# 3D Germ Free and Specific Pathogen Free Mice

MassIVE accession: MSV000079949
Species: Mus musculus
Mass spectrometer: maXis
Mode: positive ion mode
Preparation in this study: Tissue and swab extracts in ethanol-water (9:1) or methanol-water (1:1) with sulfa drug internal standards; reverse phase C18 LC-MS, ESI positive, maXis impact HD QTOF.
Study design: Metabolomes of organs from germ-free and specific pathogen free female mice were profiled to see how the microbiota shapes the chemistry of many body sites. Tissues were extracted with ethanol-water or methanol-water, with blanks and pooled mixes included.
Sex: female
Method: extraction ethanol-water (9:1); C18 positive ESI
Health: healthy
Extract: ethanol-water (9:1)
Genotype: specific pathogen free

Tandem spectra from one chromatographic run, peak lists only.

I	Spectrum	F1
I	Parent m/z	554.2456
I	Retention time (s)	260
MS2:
104.0534 ... 19%
113.0715 ... 14%
172.9957 ... 19%
229.1177 ... 17%
432.8863 ... 15%
502.2703 ... 15%
518.2236 ... 27%
520.2543 ... 22%
536.2327 ... 35%
554.2452 ... 100%
END

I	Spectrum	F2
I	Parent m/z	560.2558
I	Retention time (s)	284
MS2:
332.9411 ... 11%
351.2604 ... 9%
355.1981 ... 8%
407.2057 ... 8%
447.3391 ... 10%
461.9701 ... 8%
485.2510 ... 9%
554.2455 ... 10%
558.2434 ... 9%
560.2612 ... 100%
END

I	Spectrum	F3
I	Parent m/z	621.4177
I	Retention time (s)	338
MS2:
237.1081 ... 11%
238.8499 ... 12%
398.8412 ... 10%
405.0583 ... 9%
442.8766 ... 10%
502.0020 ... 10%
527.5955 ... 10%
618.1387 ... 9%
618.4036 ... 13%
621.4161 ... 100%
END

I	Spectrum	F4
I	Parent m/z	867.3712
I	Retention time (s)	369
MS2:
194.8519 ... 7%
287.1683 ... 7%
328.1130 ... 7%
388.9745 ... 7%
437.1892 ... 6%
453.1675 ... 100%
454.1667 ... 31%
454.2566 ... 6%
455.1718 ... 20%
779.0568 ... 6%
END

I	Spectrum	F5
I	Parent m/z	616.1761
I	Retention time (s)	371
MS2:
268.0571 ... 6%
430.1270 ... 5%
438.2002 ... 6%
447.9277 ... 5%
518.4624 ... 5%
555.1688 ... 9%
557.1617 ... 22%
558.1665 ... 18%
614.1819 ... 18%
616.1746 ... 100%
END

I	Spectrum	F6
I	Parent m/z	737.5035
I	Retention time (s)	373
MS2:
117.0747 ... 9%
175.1319 ... 11%
370.8623 ... 9%
405.1546 ... 8%
437.1912 ... 19%
438.1971 ... 13%
596.9225 ... 9%
618.2458 ... 9%
656.1810 ... 8%
737.5050 ... 100%
END

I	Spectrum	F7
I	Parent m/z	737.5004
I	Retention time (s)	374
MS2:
233.1704 ... 12%
384.0667 ... 13%
437.1910 ... 17%
451.3091 ... 11%
521.1738 ... 12%
525.2524 ... 15%
595.2006 ... 12%
617.1764 ... 14%
655.6382 ... 13%
737.5002 ... 100%
END

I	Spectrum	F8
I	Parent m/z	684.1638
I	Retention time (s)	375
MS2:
521.1423 ... 48%
522.1376 ... 12%
539.1542 ... 12%
594.1724 ... 41%
595.1733 ... 37%
612.1844 ... 18%
638.1552 ... 27%
654.1662 ... 12%
656.1664 ... 100%
657.1707 ... 42%
END

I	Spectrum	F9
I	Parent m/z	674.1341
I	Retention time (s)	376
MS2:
519.1435 ... 9%
521.1448 ... 8%
594.1686 ... 6%
595.1840 ... 7%
614.1851 ... 8%
616.1770 ... 100%
617.1786 ... 39%
618.1860 ... 12%
656.1685 ... 12%
657.1749 ... 7%
END

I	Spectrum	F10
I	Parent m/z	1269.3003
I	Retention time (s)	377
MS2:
410.9369 ... 7%
540.2362 ... 7%
574.0669 ... 7%
614.1742 ... 10%
615.1906 ... 10%
616.1756 ... 100%
616.2526 ... 9%
617.1773 ... 27%
617.3121 ... 7%
618.1771 ... 9%
END

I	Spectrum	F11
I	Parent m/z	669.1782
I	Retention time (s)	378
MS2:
266.9876 ... 7%
300.8456 ... 6%
493.7790 ... 8%
521.1451 ... 16%
578.9830 ... 7%
614.1807 ... 8%
616.1754 ... 100%
617.1799 ... 27%
618.1840 ... 9%
627.0154 ... 7%
END

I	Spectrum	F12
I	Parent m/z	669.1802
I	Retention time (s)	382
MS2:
222.9491 ... 8%
293.0493 ... 8%
381.1227 ... 8%
550.1780 ... 8%
601.7012 ... 10%
614.1778 ... 28%
616.1753 ... 100%
617.1799 ... 36%
618.1857 ... 15%
619.1852 ... 9%
END

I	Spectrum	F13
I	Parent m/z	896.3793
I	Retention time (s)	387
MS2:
110.0730 ... 5%
196.9274 ... 5%
416.1271 ... 5%
567.3898 ... 5%
616.1775 ... 100%
616.2754 ... 5%
617.1837 ... 42%
618.1886 ... 15%
620.1799 ... 7%
634.1984 ... 5%
END

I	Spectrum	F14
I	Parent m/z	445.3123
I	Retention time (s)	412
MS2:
88.0792 ... 12%
91.0553 ... 11%
161.1400 ... 17%
225.0439 ... 13%
324.3222 ... 12%
331.9486 ... 11%
333.2356 ... 15%
352.0550 ... 12%
427.0374 ... 15%
445.3139 ... 100%
END

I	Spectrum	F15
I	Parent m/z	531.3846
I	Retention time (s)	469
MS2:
89.0575 ... 12%
151.0064 ... 11%
266.1244 ... 11%
272.8366 ... 8%
282.1311 ... 10%
304.2687 ... 9%
315.9707 ... 9%
322.9486 ... 10%
459.3679 ... 8%
531.3848 ... 100%
END

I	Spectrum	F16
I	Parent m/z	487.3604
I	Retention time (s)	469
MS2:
95.0879 ... 12%
119.0847 ... 11%
131.0934 ... 15%
188.9345 ... 13%
211.0614 ... 11%
227.0580 ... 13%
228.9309 ... 11%
305.2056 ... 12%
372.0616 ... 13%
487.3607 ... 100%
END

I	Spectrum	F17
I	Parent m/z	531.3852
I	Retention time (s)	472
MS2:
106.9670 ... 11%
123.1184 ... 11%
163.8410 ... 10%
205.9552 ... 9%
223.0918 ... 10%
291.2252 ... 10%
329.2882 ... 11%
441.0470 ... 10%
448.9345 ... 10%
531.3868 ... 100%
END

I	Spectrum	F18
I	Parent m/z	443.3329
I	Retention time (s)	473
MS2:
102.9773 ... 11%
109.1054 ... 9%
142.9412 ... 10%
206.9890 ... 8%
241.1103 ... 10%
249.8021 ... 11%
266.8706 ... 9%
359.0034 ... 13%
397.2907 ... 9%
443.3338 ... 100%
END

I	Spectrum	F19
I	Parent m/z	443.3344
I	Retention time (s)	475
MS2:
83.0868 ... 14%
164.9317 ... 12%
225.0138 ... 14%
251.0574 ... 12%
264.9518 ... 13%
311.2501 ... 12%
316.9609 ... 14%
317.1378 ... 12%
327.0015 ... 12%
443.3336 ... 100%
END

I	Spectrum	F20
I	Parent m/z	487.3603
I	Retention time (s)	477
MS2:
91.0534 ... 10%
98.9866 ... 12%
162.0498 ... 10%
280.8443 ... 11%
318.8435 ... 10%
337.8858 ... 11%
401.1483 ... 11%
448.9983 ... 10%
485.0378 ... 10%
487.3612 ... 100%
END

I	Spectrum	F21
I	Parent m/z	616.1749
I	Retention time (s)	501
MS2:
81.0734 ... 13%
100.9180 ... 17%
164.9188 ... 19%
338.3454 ... 12%
354.8647 ... 16%
369.2064 ... 18%
471.2361 ... 14%
557.1575 ... 60%
557.2925 ... 15%
616.1738 ... 100%
END

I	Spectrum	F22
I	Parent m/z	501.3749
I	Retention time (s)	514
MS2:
142.9532 ... 11%
155.0218 ... 12%
168.0790 ... 9%
215.1005 ... 12%
323.7385 ... 11%
343.1931 ... 9%
356.9801 ... 9%
453.3252 ... 10%
499.3383 ... 11%
501.3736 ... 100%
END

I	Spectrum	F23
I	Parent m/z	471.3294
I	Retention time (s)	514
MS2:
164.9266 ... 12%
178.0200 ... 12%
231.0019 ... 11%
275.0509 ... 11%
317.2901 ... 10%
327.2891 ... 11%
414.3248 ... 14%
427.2875 ... 14%
437.2518 ... 10%
471.3268 ... 100%
END

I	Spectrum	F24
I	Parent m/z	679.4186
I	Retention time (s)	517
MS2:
137.1267 ... 7%
141.0746 ... 10%
177.0480 ... 7%
184.0754 ... 8%
263.2300 ... 8%
321.1329 ... 7%
325.2109 ... 7%
331.1701 ... 7%
677.4139 ... 8%
679.4152 ... 100%
END

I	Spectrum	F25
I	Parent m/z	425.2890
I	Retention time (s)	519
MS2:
139.0072 ... 9%
174.9939 ... 10%
185.0074 ... 10%
185.8871 ... 8%
191.1519 ... 8%
219.1019 ... 7%
224.9040 ... 9%
238.8415 ... 8%
325.3328 ... 8%
425.2873 ... 100%
END

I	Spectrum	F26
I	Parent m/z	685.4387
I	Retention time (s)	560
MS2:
82.0735 ... 16%
184.0731 ... 10%
290.1712 ... 12%
362.8900 ... 10%
443.2515 ... 14%
445.2946 ... 11%
478.9972 ... 13%
549.4821 ... 10%
607.3717 ... 9%
685.4393 ... 100%
END

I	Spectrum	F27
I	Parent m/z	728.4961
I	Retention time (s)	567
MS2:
154.9996 ... 9%
175.1344 ... 11%
184.0735 ... 29%
186.1223 ... 18%
339.2899 ... 11%
685.4356 ... 100%
686.4385 ... 36%
687.4402 ... 11%
688.4770 ... 12%
728.5030 ... 22%
END

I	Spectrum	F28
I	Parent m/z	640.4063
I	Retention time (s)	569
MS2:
101.0596 ... 19%
183.2133 ... 19%
200.1190 ... 18%
217.0671 ... 18%
381.1578 ... 17%
410.7517 ... 20%
412.4293 ... 18%
415.0170 ... 17%
562.9857 ... 17%
640.4054 ... 100%
END

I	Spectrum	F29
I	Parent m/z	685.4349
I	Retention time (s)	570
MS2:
114.0713 ... 5%
166.0940 ... 6%
184.0742 ... 4%
231.1621 ... 4%
282.8127 ... 4%
331.2678 ... 4%
344.7823 ... 4%
608.3781 ... 6%
634.7647 ... 4%
685.4341 ... 100%
END

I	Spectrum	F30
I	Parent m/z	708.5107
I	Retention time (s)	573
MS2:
184.0723 ... 100%
185.0744 ... 13%
475.1465 ... 7%
495.2607 ... 14%
551.3298 ... 10%
552.3290 ... 9%
553.3312 ... 6%
607.3860 ... 27%
608.4034 ... 8%
663.4514 ... 15%
END

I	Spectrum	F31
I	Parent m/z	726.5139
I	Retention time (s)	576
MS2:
117.0923 ... 5%
184.0743 ... 8%
186.1252 ... 5%
359.2542 ... 4%
361.2707 ... 8%
361.2954 ... 4%
664.4639 ... 6%
685.4341 ... 100%
686.4367 ... 67%
687.4409 ... 13%
END

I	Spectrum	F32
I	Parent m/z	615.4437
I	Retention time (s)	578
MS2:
118.0694 ... 9%
348.9395 ... 9%
349.2292 ... 10%
387.2515 ... 9%
400.1407 ... 10%
476.3029 ... 10%
512.3118 ... 9%
595.7332 ... 10%
612.0189 ... 12%
615.4461 ... 100%
END

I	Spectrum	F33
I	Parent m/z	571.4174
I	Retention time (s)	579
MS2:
80.9483 ... 20%
148.9254 ... 16%
184.8961 ... 21%
282.1884 ... 17%
284.1486 ... 14%
324.1004 ... 15%
343.1238 ... 17%
401.1721 ... 17%
464.3541 ... 14%
571.4191 ... 100%
END

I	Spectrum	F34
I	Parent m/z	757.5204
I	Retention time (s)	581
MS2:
97.0814 ... 16%
184.0722 ... 100%
223.0653 ... 14%
233.9695 ... 15%
663.4492 ... 18%
664.4642 ... 18%
694.6461 ... 14%
732.8748 ... 19%
755.5907 ... 15%
757.5286 ... 15%
END

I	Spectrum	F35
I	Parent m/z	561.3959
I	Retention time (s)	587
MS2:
114.0714 ... 29%
197.0800 ... 46%
236.1260 ... 30%
254.1358 ... 30%
273.1424 ... 30%
388.2528 ... 60%
448.2716 ... 34%
500.3677 ... 70%
559.3793 ... 100%
561.3964 ... 47%
END

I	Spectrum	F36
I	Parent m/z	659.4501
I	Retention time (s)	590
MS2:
87.0431 ... 15%
155.0616 ... 16%
226.9654 ... 18%
439.2038 ... 40%
472.7962 ... 15%
495.2618 ... 61%
551.3308 ... 80%
599.4375 ... 19%
607.3860 ... 100%
616.1752 ... 29%
END

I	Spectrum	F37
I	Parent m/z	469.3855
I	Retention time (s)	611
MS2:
95.0841 ... 6%
158.9745 ... 4%
184.8881 ... 4%
290.9978 ... 5%
295.9218 ... 5%
403.1847 ... 4%
427.2630 ... 4%
427.3411 ... 4%
467.2751 ... 5%
469.3849 ... 100%
END

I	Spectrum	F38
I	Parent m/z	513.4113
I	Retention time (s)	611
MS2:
86.0998 ... 12%
120.9598 ... 9%
226.9083 ... 8%
256.2654 ... 8%
283.2833 ... 8%
314.2946 ... 10%
489.8206 ... 8%
511.0352 ... 10%
511.4172 ... 8%
513.4119 ... 100%
END

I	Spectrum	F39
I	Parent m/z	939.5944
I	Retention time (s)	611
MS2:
504.6830 ... 16%
523.3494 ... 12%
528.2932 ... 14%
529.2869 ... 14%
544.6393 ... 12%
694.3602 ... 14%
727.4625 ... 14%
750.4807 ... 15%
937.5977 ... 13%
939.5946 ... 100%
END

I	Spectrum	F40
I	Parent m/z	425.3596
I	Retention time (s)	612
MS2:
47.9488 ... 10%
95.0841 ... 10%
109.1013 ... 16%
147.1210 ... 10%
184.8887 ... 10%
189.0139 ... 13%
207.8939 ... 14%
219.1339 ... 9%
324.3351 ... 20%
425.3586 ... 100%
END

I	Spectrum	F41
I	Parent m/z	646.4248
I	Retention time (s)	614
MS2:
87.0430 ... 47%
158.1258 ... 44%
183.7867 ... 41%
216.1687 ... 41%
277.1845 ... 46%
447.0111 ... 42%
481.7979 ... 48%
625.6868 ... 46%
643.4710 ... 54%
646.4265 ... 100%
END

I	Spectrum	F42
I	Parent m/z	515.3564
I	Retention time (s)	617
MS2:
172.8727 ... 14%
271.0927 ... 14%
354.8238 ... 14%
409.1578 ... 18%
426.7921 ... 17%
427.3040 ... 14%
469.3140 ... 14%
513.4125 ... 45%
513.4781 ... 15%
515.3514 ... 100%
END

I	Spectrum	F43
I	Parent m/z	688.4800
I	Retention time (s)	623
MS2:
157.1175 ... 17%
174.1269 ... 16%
177.1171 ... 20%
186.1200 ... 18%
353.2664 ... 39%
517.1334 ... 15%
559.3788 ... 17%
685.4420 ... 29%
686.4476 ... 20%
688.4724 ... 100%
END

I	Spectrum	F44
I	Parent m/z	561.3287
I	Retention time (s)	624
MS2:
134.0163 ... 12%
151.1118 ... 14%
184.0757 ... 12%
201.8596 ... 12%
242.8426 ... 13%
478.7237 ... 13%
515.3183 ... 14%
559.3795 ... 100%
559.5119 ... 14%
561.3288 ... 37%
END

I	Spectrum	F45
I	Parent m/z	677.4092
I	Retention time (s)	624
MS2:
99.0775 ... 12%
107.9732 ... 15%
157.1244 ... 11%
165.0546 ... 12%
215.1622 ... 12%
216.9211 ... 11%
284.8125 ... 14%
285.8199 ... 11%
675.4516 ... 23%
677.4103 ... 100%
END

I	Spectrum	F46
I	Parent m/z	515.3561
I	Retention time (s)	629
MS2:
118.9698 ... 14%
190.9180 ... 15%
239.1637 ... 14%
242.8486 ... 12%
256.2590 ... 33%
365.1653 ... 13%
366.1669 ... 12%
449.2798 ... 13%
513.2620 ... 12%
515.3527 ... 100%
END

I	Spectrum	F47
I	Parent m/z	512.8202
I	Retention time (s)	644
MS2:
61.9577 ... 36%
133.0850 ... 35%
142.9372 ... 100%
176.1133 ... 32%
222.9943 ... 32%
326.8154 ... 33%
346.2093 ... 31%
447.5087 ... 32%
507.4432 ... 30%
510.3336 ... 38%
END

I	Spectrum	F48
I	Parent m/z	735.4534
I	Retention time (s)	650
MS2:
87.0450 ... 17%
184.0726 ... 100%
185.0819 ... 23%
203.1284 ... 13%
217.1846 ... 12%
233.0491 ... 13%
440.8178 ... 13%
452.7885 ... 12%
733.5388 ... 19%
735.4493 ... 27%
END

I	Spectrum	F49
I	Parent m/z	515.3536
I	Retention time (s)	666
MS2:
135.0279 ... 12%
208.8892 ... 10%
256.2609 ... 13%
285.8322 ... 12%
293.8253 ... 12%
326.9937 ... 10%
471.2889 ... 11%
512.3561 ... 12%
513.4172 ... 11%
515.3564 ... 100%
END

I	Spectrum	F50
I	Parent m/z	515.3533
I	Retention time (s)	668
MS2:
158.9621 ... 18%
198.1849 ... 14%
211.9781 ... 13%
213.0154 ... 13%
224.8798 ... 13%
247.0953 ... 15%
298.9457 ... 15%
349.1925 ... 16%
471.7894 ... 13%
515.3533 ... 100%
END

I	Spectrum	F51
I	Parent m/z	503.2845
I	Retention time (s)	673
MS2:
155.0689 ... 19%
190.9978 ... 16%
243.9432 ... 15%
270.9555 ... 15%
281.0739 ... 17%
400.2395 ... 19%
457.2770 ... 23%
486.7812 ... 20%
501.3677 ... 18%
503.2805 ... 100%
END

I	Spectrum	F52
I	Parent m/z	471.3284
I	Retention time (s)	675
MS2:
120.9880 ... 18%
242.2845 ... 12%
287.1581 ... 13%
398.4325 ... 15%
403.3079 ... 12%
404.7144 ... 16%
468.7883 ... 12%
469.3049 ... 12%
469.3943 ... 24%
471.3289 ... 100%
END

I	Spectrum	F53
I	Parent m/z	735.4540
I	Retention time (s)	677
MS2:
80.9510 ... 14%
117.0909 ... 18%
130.0509 ... 16%
164.0069 ... 14%
184.0731 ... 56%
194.8742 ... 13%
264.9260 ... 14%
320.8658 ... 22%
698.4645 ... 15%
735.4481 ... 100%
END

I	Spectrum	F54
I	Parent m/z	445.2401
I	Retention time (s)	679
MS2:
107.9665 ... 14%
146.9137 ... 14%
155.9836 ... 16%
162.0470 ... 12%
399.2329 ... 21%
399.2625 ... 15%
399.3130 ... 18%
408.9409 ... 13%
443.3282 ... 12%
445.2386 ... 100%
END

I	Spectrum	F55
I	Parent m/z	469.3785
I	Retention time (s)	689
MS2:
134.0205 ... 83%
137.9659 ... 82%
159.9961 ... 76%
162.9971 ... 100%
239.1542 ... 74%
295.2039 ... 92%
359.2407 ... 82%
385.1770 ... 72%
426.2935 ... 82%
467.5349 ... 92%
END

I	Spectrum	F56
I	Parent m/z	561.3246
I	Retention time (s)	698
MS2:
245.0349 ... 16%
261.0681 ... 15%
281.2881 ... 13%
284.9069 ... 16%
457.2758 ... 14%
513.4034 ... 15%
559.3855 ... 63%
559.4341 ... 20%
559.5142 ... 100%
561.3293 ... 35%
END

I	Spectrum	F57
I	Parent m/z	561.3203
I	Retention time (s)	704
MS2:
90.9773 ... 29%
107.9683 ... 13%
135.0040 ... 16%
162.0467 ... 13%
163.0020 ... 15%
191.0303 ... 13%
282.2809 ... 18%
559.3810 ... 44%
559.5182 ... 37%
561.3225 ... 100%
END

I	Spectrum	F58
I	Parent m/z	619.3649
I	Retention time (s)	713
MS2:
82.9438 ... 12%
85.0425 ... 14%
90.9737 ... 14%
168.0791 ... 15%
243.2823 ... 12%
573.3525 ... 19%
575.2111 ... 12%
615.5849 ... 13%
617.4186 ... 16%
619.3649 ... 100%
END

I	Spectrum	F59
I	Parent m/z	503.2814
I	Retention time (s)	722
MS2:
156.0750 ... 19%
158.9640 ... 16%
316.1890 ... 16%
367.1461 ... 16%
447.0103 ... 17%
457.2760 ... 17%
457.3452 ... 16%
458.2747 ... 40%
501.2978 ... 20%
503.2832 ... 100%
END

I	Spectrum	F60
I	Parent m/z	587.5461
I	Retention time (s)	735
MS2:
127.0397 ... 13%
158.9647 ... 19%
197.1113 ... 13%
216.9245 ... 20%
226.9512 ... 18%
243.9457 ... 14%
349.0765 ... 13%
354.9848 ... 14%
580.5425 ... 13%
587.5429 ... 100%
END

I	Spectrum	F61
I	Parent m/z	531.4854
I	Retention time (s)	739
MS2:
158.9657 ... 23%
182.8989 ... 12%
212.9430 ... 12%
226.9528 ... 23%
228.9553 ... 12%
247.0673 ... 12%
477.3109 ... 13%
505.9391 ... 13%
529.3755 ... 13%
531.4840 ... 100%
END

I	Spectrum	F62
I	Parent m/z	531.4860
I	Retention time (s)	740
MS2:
155.0843 ... 12%
158.9647 ... 18%
163.0004 ... 10%
214.0531 ... 10%
226.9501 ... 13%
304.9811 ... 11%
424.8109 ... 12%
528.2741 ... 11%
529.4032 ... 17%
531.4859 ... 100%
END

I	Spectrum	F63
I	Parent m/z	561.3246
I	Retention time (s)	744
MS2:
90.9769 ... 31%
158.9656 ... 17%
162.0522 ... 13%
200.9555 ... 14%
218.9207 ... 13%
226.9498 ... 13%
515.3130 ... 27%
559.3801 ... 64%
559.5142 ... 100%
561.3256 ... 90%
END

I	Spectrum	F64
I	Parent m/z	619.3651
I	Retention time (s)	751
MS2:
87.0475 ... 16%
134.0206 ... 15%
138.9085 ... 17%
216.9266 ... 24%
349.1663 ... 17%
353.2305 ... 15%
563.3348 ... 15%
617.4118 ... 26%
617.5862 ... 19%
619.3666 ... 100%
END

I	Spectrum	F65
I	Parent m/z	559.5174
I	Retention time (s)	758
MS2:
117.0911 ... 14%
134.0208 ... 22%
158.9694 ... 40%
216.9244 ... 30%
218.9194 ... 19%
226.9513 ... 24%
285.8265 ... 15%
325.0280 ... 16%
418.8656 ... 15%
559.5203 ... 100%
END

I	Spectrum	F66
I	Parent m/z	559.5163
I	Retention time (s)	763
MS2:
140.0732 ... 17%
158.9617 ... 16%
170.9624 ... 15%
226.9508 ... 52%
352.7925 ... 14%
352.8976 ... 24%
437.9511 ... 16%
446.8651 ... 15%
557.4395 ... 21%
559.5172 ... 100%
END

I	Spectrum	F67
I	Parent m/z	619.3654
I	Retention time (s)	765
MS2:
96.9327 ... 14%
162.0498 ... 18%
223.0328 ... 14%
252.8817 ... 12%
275.0812 ... 14%
382.8993 ... 11%
414.9789 ... 12%
573.3672 ... 15%
617.4103 ... 14%
619.3673 ... 100%
END

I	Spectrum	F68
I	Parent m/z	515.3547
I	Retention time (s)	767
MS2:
80.9467 ... 11%
144.9905 ... 16%
159.0853 ... 13%
229.2145 ... 13%
256.2653 ... 21%
311.3007 ... 11%
349.1822 ... 12%
381.7942 ... 11%
470.3206 ... 12%
515.3583 ... 100%
END

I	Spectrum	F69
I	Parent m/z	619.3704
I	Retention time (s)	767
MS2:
158.9652 ... 14%
161.0974 ... 16%
181.9541 ... 15%
216.9221 ... 27%
349.0002 ... 14%
435.0571 ... 15%
559.0701 ... 14%
575.4556 ... 14%
616.5790 ... 19%
619.3647 ... 100%
END

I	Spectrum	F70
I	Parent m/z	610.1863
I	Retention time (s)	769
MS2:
149.0444 ... 39%
221.0828 ... 24%
223.0653 ... 15%
281.0492 ... 16%
285.0114 ... 24%
286.0103 ... 16%
299.0624 ... 29%
355.0726 ... 100%
356.0671 ... 16%
418.9955 ... 18%
END

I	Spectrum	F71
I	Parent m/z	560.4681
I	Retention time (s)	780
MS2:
132.0627 ... 68%
134.0162 ... 78%
139.0751 ... 75%
207.8397 ... 70%
399.2394 ... 73%
427.3252 ... 70%
447.1845 ... 59%
457.2734 ... 100%
515.3135 ... 96%
557.3503 ... 66%
END

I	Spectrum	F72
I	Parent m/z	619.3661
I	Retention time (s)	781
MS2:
162.9380 ... 14%
202.9708 ... 13%
206.7805 ... 14%
220.9790 ... 19%
537.3908 ... 20%
538.3994 ... 15%
573.3651 ... 15%
617.4031 ... 17%
617.4769 ... 14%
619.3627 ... 100%
END

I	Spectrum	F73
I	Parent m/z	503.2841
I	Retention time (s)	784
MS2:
158.9753 ... 14%
184.8889 ... 12%
399.2408 ... 12%
436.0619 ... 9%
444.1646 ... 9%
455.9851 ... 16%
457.2808 ... 19%
458.2926 ... 12%
499.4074 ... 11%
503.2842 ... 100%
END

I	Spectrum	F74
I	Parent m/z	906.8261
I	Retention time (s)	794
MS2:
218.9195 ... 18%
226.9502 ... 91%
235.1600 ... 17%
300.0917 ... 17%
362.9265 ... 38%
430.9177 ... 100%
464.3072 ... 18%
487.1855 ... 19%
566.8879 ... 19%
772.2549 ... 17%
END
